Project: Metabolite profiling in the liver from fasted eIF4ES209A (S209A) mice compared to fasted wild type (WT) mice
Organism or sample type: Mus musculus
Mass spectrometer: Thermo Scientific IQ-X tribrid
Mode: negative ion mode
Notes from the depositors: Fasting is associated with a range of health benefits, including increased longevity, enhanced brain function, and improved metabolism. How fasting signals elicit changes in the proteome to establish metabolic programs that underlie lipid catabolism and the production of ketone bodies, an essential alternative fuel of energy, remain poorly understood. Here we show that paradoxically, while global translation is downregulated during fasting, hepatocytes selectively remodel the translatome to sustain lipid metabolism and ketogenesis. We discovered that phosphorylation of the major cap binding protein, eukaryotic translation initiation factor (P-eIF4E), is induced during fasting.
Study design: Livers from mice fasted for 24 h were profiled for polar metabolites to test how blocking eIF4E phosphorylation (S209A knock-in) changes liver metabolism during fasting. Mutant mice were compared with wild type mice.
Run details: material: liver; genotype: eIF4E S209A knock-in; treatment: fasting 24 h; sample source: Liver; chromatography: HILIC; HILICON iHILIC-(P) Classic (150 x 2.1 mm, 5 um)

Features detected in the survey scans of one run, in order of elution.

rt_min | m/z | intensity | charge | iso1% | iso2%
2.01 | 395.220 | 6.3e4 | - | - | -
2.01 | 297.243 | 5.6e4 | - | - | -
2.01 | 83.991 | 5.6e4 | - | - | -
2.01 | 295.228 | 5.6e4 | - | - | -
2.01 | 661.387 | 4.9e4 | - | - | -
2.01 | 529.284 | 4.7e4 | - | - | -
2.01 | 236.060 | 4.1e4 | - | - | -
2.01 | 817.543 | 3.3e4 | - | - | -
2.01 | 341.281 | 3.2e4 | - | - | -
2.01 | 149.089 | 3.1e4 | - | - | -
2.01 | 227.129 | 2.8e4 | - | - | -
2.01 | 145.087 | 2.7e4 | - | - | -
2.01 | 356.172 | 2.6e4 | - | - | -
2.01 | 453.262 | 2.5e4 | - | - | -
2.01 | 821.570 | 2.3e4 | - | - | -
2.01 | 685.387 | 2.2e4 | - | - | -
2.01 | 211.061 | 2.1e4 | - | - | -
2.01 | 451.343 | 2.1e4 | - | - | -
2.01 | 388.216 | 1.9e4 | - | - | -
2.03 | 102.056 | 8.7e4 | - | - | -
2.03 | 228.010 | 7.5e4 | 2 | 18 | -
2.03 | 241.119 | 6.5e4 | - | - | -
2.03 | 200.093 | 5.4e4 | - | - | -
2.03 | 427.165 | 2.6e4 | - | - | -
2.03 | 329.649 | 2.4e4 | - | - | -
2.06 | 71.050 | 1.6e5 | - | - | -
2.06 | 199.170 | 1.4e5 | - | - | -
2.06 | 124.991 | 1.1e5 | - | - | -
2.06 | 143.071 | 9.0e4 | - | - | -
2.06 | 134.084 | 5.4e4 | - | - | -
2.06 | 451.328 | 2.8e4 | - | - | -
2.06 | 248.096 | 1.8e4 | - | - | -
2.08 | 315.096 | 1.3e5 | - | - | -
2.08 | 197.155 | 1.2e5 | - | - | -
2.08 | 340.118 | 1.2e5 | - | - | -
2.08 | 269.212 | 7.1e4 | - | - | -
2.08 | 271.228 | 6.1e4 | - | - | -
2.08 | 92.022 | 6.0e4 | - | - | -
2.08 | 316.159 | 4.7e4 | - | - | -
2.08 | 449.231 | 4.5e4 | - | - | -
